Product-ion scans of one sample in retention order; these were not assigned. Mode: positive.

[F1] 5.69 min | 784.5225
n|M/Z|norm. int.
1|184.0727|13
2|203.1402|10
3|219.1740|441
4|313.2747|10
5|599.5010|167
6|643.4705|56
7|725.4916|13
8|726.5055|11
9|728.4572|13
10|741.4366|21
11|741.4760|11
12|766.5609|11
13|782.0182|16
14|784.5182|1000

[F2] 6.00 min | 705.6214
n|M/Z|norm. int.
1|86.0979|23
2|125.0002|54
3|184.0731|1000
4|185.0758|588
5|186.0775|323
6|687.5675|129
7|703.3272|66

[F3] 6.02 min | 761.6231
n|M/Z|norm. int.
1|184.0730|1000
2|185.0766|125
3|575.5031|59
4|576.5040|553
5|577.5199|38
6|604.5371|102
7|620.5297|251
8|703.5708|984

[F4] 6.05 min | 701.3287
n|M/Z|norm. int.
1|184.0730|244
2|264.2700|247
3|265.2756|141
4|491.4962|41
5|503.5055|101
6|520.5012|108
7|520.5191|63
8|521.5101|322
9|539.5214|65
10|560.4711|67
11|575.5020|42
12|603.5451|85
13|682.5566|177
14|683.5641|1000

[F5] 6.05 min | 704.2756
n|M/Z|norm. int.
1|124.9996|37
2|184.0730|1000
3|185.0762|189
4|686.5644|52

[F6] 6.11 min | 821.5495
n|M/Z|norm. int.
1|184.0772|24
2|338.3074|48
3|339.3046|25
4|385.2729|158
5|386.2745|202
6|604.5170|14
7|636.5485|25
8|678.5388|23
9|706.5365|202
10|761.4420|13
11|762.4744|20
12|782.5552|19
13|804.5500|16
14|821.5504|1000

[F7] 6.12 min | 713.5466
n|M/Z|norm. int.
1|222.1576|17
2|524.4586|23
3|524.4877|83
4|572.4477|62
5|573.4801|53
6|654.4464|57
7|654.4622|22
8|654.4982|22
9|695.5771|92
10|696.4476|53
11|696.4990|23
12|696.5267|182
13|708.5312|15
14|713.5472|1000

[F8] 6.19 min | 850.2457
n|M/Z|norm. int.
1|266.9990|23
2|281.0501|60
3|297.0819|24
4|341.0172|65
5|355.0692|262
6|371.1010|209
7|429.0876|102
8|445.1195|136
9|503.1071|40
10|577.1284|25
11|665.5452|45
12|732.5508|39
13|815.2126|121
14|850.2477|1000

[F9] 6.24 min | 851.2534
n|M/Z|norm. int.
1|372.1031|132
2|430.0923|104
3|445.1243|118
4|446.1208|103
5|588.5546|122
6|652.5336|142
7|666.5427|277
8|666.5612|130
9|680.4423|116
10|732.5569|275
11|733.5413|241
12|733.5645|260
13|806.5455|107
14|851.2419|1000

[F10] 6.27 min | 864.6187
n|M/Z|norm. int.
1|184.0733|94
2|679.5642|295
3|806.5685|1000

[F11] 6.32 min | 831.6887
n|M/Z|norm. int.
1|184.0731|188
2|466.2804|9
3|647.4914|10
4|648.5132|24
5|732.5329|19
6|758.5524|9
7|771.4649|11
8|771.4875|19
9|772.5005|27
10|773.5197|19
11|796.6550|9
12|806.5561|15
13|813.6712|9
14|831.6822|1000

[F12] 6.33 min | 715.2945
n|M/Z|norm. int.
1|534.5354|164
2|574.4866|1000
3|600.4995|631
4|698.4896|47

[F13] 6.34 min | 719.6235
n|M/Z|norm. int.
1|184.0733|1000
2|185.0764|314
3|186.0773|134
4|578.5183|214
5|701.5903|48
6|717.3064|27

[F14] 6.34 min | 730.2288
n|M/Z|norm. int.
1|184.0728|1000
2|185.0763|67
3|250.2507|72
4|262.2437|49
5|263.2602|76
6|308.2957|424
7|310.3064|79
8|548.5302|47
9|549.5286|80
10|550.5265|90
11|711.5704|56
12|711.5972|111
13|712.5529|53
14|712.5728|180

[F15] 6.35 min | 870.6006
n|M/Z|norm. int.
1|184.0731|51
2|262.2504|30
3|264.2707|34
4|610.5948|44
5|628.6128|29
6|683.5905|41
7|685.5953|112
8|782.5687|63
9|783.5685|312
10|783.6298|25
11|790.6521|1000
12|870.6090|367

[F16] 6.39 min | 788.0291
n|M/Z|norm. int.
1|184.0741|57
2|603.5335|1000

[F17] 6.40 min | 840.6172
n|M/Z|norm. int.
1|184.0731|30
2|655.5645|1000
3|699.5339|566
4|782.5689|317

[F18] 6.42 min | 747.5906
n|M/Z|norm. int.
1|184.0726|747
2|185.0756|75
3|308.2936|22
4|339.2891|46
5|340.2910|53
6|550.4885|27
7|585.5530|27
8|603.5336|61
9|604.5339|1000
10|606.5405|52
11|730.5497|101
12|745.1824|27

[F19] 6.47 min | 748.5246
n|M/Z|norm. int.
1|184.0733|53
2|185.0771|13
3|339.2914|8
4|359.2575|81
5|361.2739|162
6|364.2599|24
7|385.2718|54
8|388.2599|109
9|390.2767|50
10|484.2831|15
11|605.5416|13
12|607.5092|122
13|730.5118|13
14|748.5338|1000

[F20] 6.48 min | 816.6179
n|M/Z|norm. int.
1|184.0727|75
2|389.3028|22
3|631.5643|1000
4|675.5331|358
5|758.5679|609

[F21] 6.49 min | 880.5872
n|M/Z|norm. int.
1|577.5163|214
2|620.5932|61
3|638.6039|134
4|681.5772|34
5|695.5039|29
6|697.5360|16
7|796.5302|24
8|796.5598|35
9|800.6486|55
10|800.6763|27
11|844.5532|28
12|844.5930|17
13|862.5767|57
14|880.5898|1000

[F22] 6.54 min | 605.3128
n|M/Z|norm. int.
1|117.0101|45
2|267.2688|9
3|337.2795|6
4|347.1761|12
5|403.2433|6
6|441.2886|11
7|575.3036|300
8|603.3913|8
9|605.3140|1000

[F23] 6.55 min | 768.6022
n|M/Z|norm. int.
1|339.2881|45
2|340.2926|63
3|341.2947|32
4|625.5197|115
5|626.5219|193
6|627.5242|1000

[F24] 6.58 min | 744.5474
n|M/Z|norm. int.
1|252.2676|46
2|264.2682|222
3|282.2788|36
4|300.2899|26
5|534.5223|100
6|546.5223|467
7|548.5377|69
8|564.5328|583
9|582.5423|74
10|601.5170|86
11|602.5192|146
12|603.5225|762
13|726.5842|1000

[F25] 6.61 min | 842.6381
n|M/Z|norm. int.
1|184.0733|106
2|657.5798|766
3|701.5457|33
4|784.5836|1000

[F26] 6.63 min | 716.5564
n|M/Z|norm. int.
1|184.0733|177
2|575.5029|345
3|601.5141|12
4|716.5529|1000

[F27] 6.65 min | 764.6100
n|M/Z|norm. int.
1|164.0093|5
2|184.0733|117
3|186.0740|6
4|579.5314|31
5|581.5049|6
6|601.5255|11
7|623.5026|240
8|705.4773|7
9|706.5375|56
10|721.4778|19
11|729.5901|16
12|747.6135|10
13|764.6077|1000

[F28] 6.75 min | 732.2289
n|M/Z|norm. int.
1|184.0721|1000
2|185.0757|72
3|590.5325|91
4|591.5068|23
5|591.5372|40
6|713.5935|65

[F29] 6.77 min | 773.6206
n|M/Z|norm. int.
1|184.0722|532
2|185.0779|71
3|263.2404|66
4|311.2599|53
5|313.2723|369
6|314.2765|306
7|337.2730|279
8|338.2736|242
9|339.2869|69
10|340.2856|60
11|575.5028|187
12|576.5024|1000
13|594.5140|278
14|755.6160|141

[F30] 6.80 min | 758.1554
n|M/Z|norm. int.
1|125.0012|24
2|184.0724|1000
3|185.0750|36
4|339.2919|21
5|480.3056|21
6|726.5694|32
7|733.6110|22
8|755.1994|20

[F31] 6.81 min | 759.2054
n|M/Z|norm. int.
1|125.0008|33
2|184.0726|1000
3|185.0761|113
4|186.0816|27
5|339.2878|28
6|481.3130|23
7|502.3113|23
8|605.5386|45
9|734.5633|26
10|734.6235|23
11|735.5743|69
12|756.5287|65
13|756.5646|26
14|757.5464|80

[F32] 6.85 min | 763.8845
n|M/Z|norm. int.
1|124.9995|31
2|184.0727|1000
3|185.0755|469
4|186.0771|357
5|187.0802|50
6|761.1575|65

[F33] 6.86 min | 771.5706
n|M/Z|norm. int.
1|184.0722|786
2|185.0755|87
3|262.2509|84
4|263.2549|62
5|573.5402|255
6|590.5439|78
7|591.5495|380
8|599.4943|65
9|628.5361|110
10|629.5394|126
11|630.5408|547
12|723.4842|94
13|753.6011|1000
14|760.5811|777

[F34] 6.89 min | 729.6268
n|M/Z|norm. int.
1|264.2689|156
2|265.2712|113
3|338.2760|118
4|339.2864|346
5|340.2917|607
6|341.2945|484
7|342.2969|215
8|388.2613|116
9|389.2637|233
10|390.2655|303
11|391.2729|181
12|549.5414|348
13|588.5317|463
14|711.5932|1000

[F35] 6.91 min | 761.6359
n|M/Z|norm. int.
1|86.0980|36
2|124.9998|86
3|184.0727|1000
4|184.9613|42
5|185.0750|421
6|496.3389|31
7|497.3416|42
8|505.3445|20
9|578.5197|29
10|759.1609|188

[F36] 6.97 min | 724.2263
n|M/Z|norm. int.
1|337.2802|25
2|339.2792|76
3|361.2502|52
4|361.2661|222
5|361.2943|117
6|364.2506|52
7|364.2694|195
8|577.4828|66
9|577.5209|1000
10|583.5043|282

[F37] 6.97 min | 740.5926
n|M/Z|norm. int.
1|164.0077|63
2|264.2646|122
3|339.2983|57
4|362.2796|72
5|363.2815|80
6|560.5493|350
7|577.5103|94
8|578.5505|167
9|585.5190|325
10|599.5015|441
11|599.5397|86
12|625.5145|124
13|697.4762|101
14|740.5988|1000

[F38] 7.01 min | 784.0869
n|M/Z|norm. int.
1|124.9988|63
2|146.9784|44
3|184.0717|1000
4|600.5100|147
5|601.5026|46
6|603.5709|37
7|604.5584|42
8|621.5781|47
9|642.5198|96
10|724.4860|85
11|724.5128|117
12|760.5767|42
13|765.6313|217
14|766.6102|142

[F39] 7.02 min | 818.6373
n|M/Z|norm. int.
1|184.0727|59
2|633.5793|1000
3|677.5489|358
4|760.5825|446

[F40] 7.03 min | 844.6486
n|M/Z|norm. int.
1|184.0724|35
2|659.5948|1000
3|786.5989|268

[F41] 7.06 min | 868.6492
n|M/Z|norm. int.
1|184.0729|90
2|683.5951|907
3|810.5958|1000

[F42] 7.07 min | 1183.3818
n|M/Z|norm. int.
1|289.1508|63
2|887.5709|49
3|937.1036|84
4|993.6451|64
5|1014.5649|40
6|1050.1873|85
7|1087.3370|76
8|1120.3572|375
9|1120.6904|95
10|1123.7206|65
11|1139.3687|56
12|1173.2543|107
13|1177.7097|77
14|1183.3815|1000

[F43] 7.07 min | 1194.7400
n|M/Z|norm. int.
1|289.1517|60
2|937.1057|60
3|993.6486|68
4|1050.1854|78
5|1087.3362|86
6|1120.3563|302
7|1120.6986|94
8|1123.7258|66
9|1139.3669|52
10|1173.2600|81
11|1177.7124|65
12|1183.3810|1000
13|1183.7184|284
14|1189.0562|83

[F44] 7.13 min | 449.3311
n|M/Z|norm. int.
1|59.0641|1000

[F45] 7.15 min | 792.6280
n|M/Z|norm. int.
1|184.0720|64
2|605.5426|69
3|606.5535|106
4|607.5554|447
5|651.5330|1000
6|734.5701|152
7|774.5938|20
8|775.6501|34

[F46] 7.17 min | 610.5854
n|M/Z|norm. int.
1|59.0627|134
2|252.2675|57
3|264.2682|295
4|282.2795|44
5|312.2597|82
6|313.2626|47
7|338.2763|97
8|339.2792|68
9|562.5513|72
10|574.5543|208
11|575.4917|339
12|592.5630|723
13|593.4996|76
14|610.5845|1000

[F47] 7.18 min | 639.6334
n|M/Z|norm. int.
1|88.1137|292
2|252.2710|26
3|264.2670|43
4|264.2806|13
5|534.4857|28
6|534.5173|176
7|552.5323|130
8|604.5168|15
9|604.5491|40
10|621.5834|51
11|621.6116|31
12|622.3079|133
13|622.3895|31
14|639.6320|1000

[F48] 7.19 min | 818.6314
n|M/Z|norm. int.
1|184.0725|432
2|633.5783|1000
3|760.5804|609

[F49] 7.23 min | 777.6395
n|M/Z|norm. int.
1|184.0720|35
2|294.3134|41
3|307.2986|45
4|308.3016|41
5|385.2725|882
6|386.2760|1000
7|392.2909|601
8|393.2946|491
9|508.2804|58
10|509.2838|103
11|635.5339|47
12|636.5395|585
13|759.5469|99
14|775.0806|36

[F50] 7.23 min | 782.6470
n|M/Z|norm. int.
1|184.0735|408
2|264.2709|67
3|392.3067|72
4|502.2906|65
5|598.5447|65
6|602.5817|863
7|620.5947|1000
8|641.5477|535
9|723.4897|84
10|723.5237|80
11|723.5458|134
12|764.6113|71
13|764.6454|98
14|780.0981|87

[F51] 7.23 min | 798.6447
n|M/Z|norm. int.
1|184.0727|48
2|264.2676|131
3|588.5662|62
4|600.5667|342
5|602.5837|42
6|618.5776|367
7|636.5882|51
8|657.5245|24
9|755.4922|67
10|780.6306|1000
11|798.6375|705

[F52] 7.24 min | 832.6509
n|M/Z|norm. int.
1|184.0725|129
2|647.5934|36
3|652.5920|21
4|670.6128|34
5|772.1550|24
6|774.5933|1000
7|814.6490|128
8|832.6550|550

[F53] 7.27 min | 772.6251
n|M/Z|norm. int.
1|184.0734|142
2|185.0760|29
3|252.2683|21
4|264.2688|129
5|562.5533|52
6|574.5546|297
7|576.5665|41
8|592.5646|366
9|610.5745|42
10|631.5541|52
11|754.6172|825
12|772.6152|1000

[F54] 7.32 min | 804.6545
n|M/Z|norm. int.
1|184.0733|132
2|388.2615|224
3|390.2732|31
4|415.3219|95
5|417.3347|612
6|540.3480|51
7|619.5677|21
8|663.5700|276
9|746.6041|1000
10|786.5600|20
11|787.6678|22

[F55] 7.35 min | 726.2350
n|M/Z|norm. int.
1|95.0896|36
2|308.2817|43
3|337.2659|141
4|337.2907|149
5|339.2888|1000
6|388.2431|80
7|388.2653|216
8|390.2764|320
9|392.2978|40
10|585.5197|333
11|585.5461|98
12|628.5489|30

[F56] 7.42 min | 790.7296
n|M/Z|norm. int.
1|125.0002|54
2|184.0731|1000
3|185.0759|536
4|186.0777|282
5|605.5491|118
6|788.0983|147

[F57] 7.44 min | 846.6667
n|M/Z|norm. int.
1|184.0732|114
2|661.6062|130
3|788.6163|1000
4|846.6594|305

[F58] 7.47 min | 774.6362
n|M/Z|norm. int.
1|184.0728|497
2|185.0769|24
3|339.2917|52
4|576.5695|36
5|594.5795|591
6|605.5494|94
7|612.5893|1000
8|632.5673|30
9|633.5697|216
10|756.6201|22

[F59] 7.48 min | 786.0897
n|M/Z|norm. int.
1|124.9997|27
2|184.0732|1000
3|185.0762|23
4|264.2699|36
5|588.5710|105
6|605.6004|28
7|606.5833|125
8|623.6093|21
9|767.6443|71
10|768.6304|374

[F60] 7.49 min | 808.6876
n|M/Z|norm. int.
1|252.2688|23
2|262.2532|53
3|264.2684|170
4|282.2798|36
5|598.5903|37
6|610.5906|229
7|612.6058|43
8|628.6002|577
9|646.6120|116
10|790.6520|1000

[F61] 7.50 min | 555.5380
n|M/Z|norm. int.
1|57.0760|20
2|71.0868|37
3|239.2393|72
4|257.2499|78
5|285.2274|63
6|285.2547|35
7|313.2742|598
8|537.5215|1000
9|555.5406|415

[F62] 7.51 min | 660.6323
n|M/Z|norm. int.
1|289.2470|15
2|308.2920|126
3|311.2552|13
4|314.2715|21
5|315.2791|15
6|336.3259|23
7|337.2697|79
8|339.2899|65
9|353.3505|73
10|361.2790|44
11|363.2905|84
12|625.5151|188
13|643.5245|258
14|660.6325|1000

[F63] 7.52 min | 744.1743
n|M/Z|norm. int.
1|184.0729|231
2|327.2957|26
3|339.2916|110
4|340.2827|39
5|340.2995|61
6|353.3027|53
7|354.3128|40
8|405.2878|47
9|602.5082|26
10|602.5411|43
11|602.5810|26
12|603.5348|1000
13|628.5363|88
14|629.5433|27

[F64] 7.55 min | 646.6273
n|M/Z|norm. int.
1|252.2663|28
2|262.2516|98
3|264.2683|302
4|282.2784|39
5|598.5903|24
6|610.5862|117
7|628.6010|1000

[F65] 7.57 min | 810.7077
n|M/Z|norm. int.
1|184.0733|33
2|262.2525|35
3|263.2560|34
4|264.2684|83
5|265.2722|69
6|611.5930|38
7|612.5981|106
8|627.5319|90
9|628.5996|49
10|629.6066|113
11|630.6095|352
12|648.6213|89
13|751.5241|152
14|792.6609|1000

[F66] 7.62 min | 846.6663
n|M/Z|norm. int.
1|184.0731|78
2|661.6098|1000
3|788.6144|749

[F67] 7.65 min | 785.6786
n|M/Z|norm. int.
1|184.0733|857
2|604.5990|105
3|605.6029|641
4|622.6127|189
5|623.6130|1000
6|767.6490|89

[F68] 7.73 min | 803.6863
n|M/Z|norm. int.
1|184.0727|279
2|339.2887|61
3|341.3044|64
4|603.5863|78
5|604.5903|84
6|605.5895|201
7|606.5504|250
8|621.5995|81
9|622.6016|96
10|623.6053|253
11|624.5610|90
12|641.6226|94
13|760.5294|57
14|785.6568|1000

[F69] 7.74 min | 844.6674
n|M/Z|norm. int.
1|184.0730|39
2|264.2681|42
3|265.2710|31
4|617.6074|36
5|628.5994|38
6|629.6041|207
7|646.6097|47
8|647.6107|309
9|659.5963|365
10|665.6234|38
11|786.6014|29
12|809.6660|1000
13|827.6744|702
14|844.6645|596

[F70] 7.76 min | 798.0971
n|M/Z|norm. int.
1|184.0702|32
2|262.2498|152
3|263.2586|146
4|264.2599|57
5|281.2720|65
6|599.5769|159
7|616.6061|142
8|617.5989|470
9|657.5721|98
10|657.6010|36
11|779.6228|129
12|779.6575|1000
13|779.7289|59
14|798.1018|79

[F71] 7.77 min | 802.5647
n|M/Z|norm. int.
1|184.0732|260
2|264.2676|68
3|265.2714|62
4|592.5912|42
5|602.5858|42
6|603.5892|89
7|604.5920|246
8|606.6058|25
9|620.5994|46
10|621.5989|103
11|622.6025|279
12|640.6129|36
13|783.6517|55
14|784.6555|1000

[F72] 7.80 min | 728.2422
n|M/Z|norm. int.
1|337.2700|66
2|339.2883|1000
3|390.2786|540
4|392.2961|36
5|587.5424|394

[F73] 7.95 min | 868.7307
n|M/Z|norm. int.
1|59.0634|28
2|184.0728|8
3|264.2681|27
4|612.6044|30
5|630.6164|125
6|648.6265|19
7|792.6687|288
8|810.6772|91
9|865.9573|10
10|868.7294|1000

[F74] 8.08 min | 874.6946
n|M/Z|norm. int.
1|184.0739|89
2|689.6417|595
3|816.6463|1000

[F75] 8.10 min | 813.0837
n|M/Z|norm. int.
1|184.0734|51
2|266.2841|29
3|284.2950|73
4|302.3050|27
5|614.6219|47
6|632.6313|754
7|633.6368|45
8|650.6418|1000
9|651.6487|86
10|794.6774|69

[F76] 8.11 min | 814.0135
n|M/Z|norm. int.
1|184.0731|472
2|284.2948|40
3|285.2975|28
4|615.6249|37
5|632.6313|132
6|633.6342|541
7|650.6422|215
8|651.6452|1000
9|795.6778|90
10|811.0886|27

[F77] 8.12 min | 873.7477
n|M/Z|norm. int.
1|184.0729|143
2|687.6229|77
3|688.6278|918
4|815.6947|1000

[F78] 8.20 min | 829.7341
n|M/Z|norm. int.
1|184.0733|25
2|264.2678|92
3|265.2708|60
4|619.6172|67
5|630.6158|69
6|631.6185|335
7|633.6346|48
8|648.6264|81
9|649.6299|436
10|667.6406|71
11|811.6808|1000

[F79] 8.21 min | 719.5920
n|M/Z|norm. int.
1|59.0615|397
2|184.0704|550
3|185.0719|165
4|577.5067|146
5|578.5057|364
6|578.5287|1000
7|604.5276|912
8|604.5590|600
9|659.4963|52

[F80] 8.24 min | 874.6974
n|M/Z|norm. int.
1|184.0728|81
2|689.6406|683
3|811.6840|62
4|816.6462|1000

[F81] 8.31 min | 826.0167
n|M/Z|norm. int.
1|184.0733|24
2|262.2536|108
3|263.2552|54
4|627.6265|105
5|642.6199|34
6|644.6357|54
7|645.6332|378
8|663.6497|55
9|664.6564|48
10|766.6096|107
11|807.6870|1000

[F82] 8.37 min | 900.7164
n|M/Z|norm. int.
1|88.1128|24
2|184.0730|71
3|264.2661|28
4|632.6339|56
5|633.6321|106
6|715.6557|83
7|794.6867|134
8|795.6851|327
9|812.6933|94
10|813.6967|179
11|842.6602|1000

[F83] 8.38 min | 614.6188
n|M/Z|norm. int.
1|264.2688|583
2|313.2726|155
3|327.2928|23
4|341.3043|158
5|579.5287|425
6|597.5261|14
7|614.6182|1000

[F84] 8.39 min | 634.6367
n|M/Z|norm. int.
1|252.2692|10
2|253.2704|19
3|254.2750|8
4|262.2537|14
5|264.2680|123
6|265.2713|176
7|266.2757|60
8|282.2774|21
9|283.2855|24
10|284.2864|12
11|370.3871|9
12|604.6269|11
13|616.6233|105
14|634.6378|1000

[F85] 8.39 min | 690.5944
n|M/Z|norm. int.
1|145.0975|26
2|203.1820|34
3|217.1967|23
4|231.2130|46
5|297.2697|33
6|313.2534|27
7|315.2688|116
8|341.3042|501
9|389.3057|404
10|575.4938|84
11|655.5392|70
12|655.5614|223
13|673.5771|640
14|690.6042|1000

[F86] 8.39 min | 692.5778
n|M/Z|norm. int.
1|263.2403|23
2|393.2935|77
3|395.3143|221
4|397.3348|23
5|407.3176|58
6|421.3300|128
7|573.4846|187
8|577.5176|110
9|587.5125|27
10|601.5156|75
11|657.5810|34
12|674.6450|41
13|675.5652|63
14|692.5767|1000

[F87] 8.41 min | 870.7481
n|M/Z|norm. int.
1|59.0634|32
2|184.0730|24
3|264.2687|32
4|614.6197|35
5|632.6309|133
6|650.6411|23
7|685.6097|7
8|794.6833|319
9|812.6896|104
10|867.9681|11
11|870.7411|1000

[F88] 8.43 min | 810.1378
n|M/Z|norm. int.
1|184.0760|200
2|264.2737|338
3|390.2790|342
4|392.2921|497
5|419.3538|1000
6|421.3701|543
7|542.3986|161
8|630.6161|822
9|648.6330|264
10|669.5861|134
11|669.6231|946
12|750.5502|237
13|792.6597|839
14|794.6670|439

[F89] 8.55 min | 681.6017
n|M/Z|norm. int.
1|263.2345|43
2|264.2400|35
3|381.2984|29
4|382.3049|39
5|383.3158|376
6|384.3177|476
7|407.3149|503
8|408.3193|741
9|409.3305|38
10|410.3336|43
11|575.5006|152
12|576.5045|1000
13|664.4513|75
14|664.5552|26

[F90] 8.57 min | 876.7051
n|M/Z|norm. int.
1|184.0737|91
2|689.6393|57
3|690.6472|96
4|691.6497|495
5|735.6209|72
6|818.6581|1000
7|870.6854|45

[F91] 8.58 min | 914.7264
n|M/Z|norm. int.
1|184.0736|52
2|687.5997|21
3|809.7108|32
4|827.6885|21
5|856.6772|1000

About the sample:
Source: Mus musculus
Treatment: high-fat diet
Time: 16 weeks of age
Material: sciatic nerve
Strain: C57BL/6
Dataset: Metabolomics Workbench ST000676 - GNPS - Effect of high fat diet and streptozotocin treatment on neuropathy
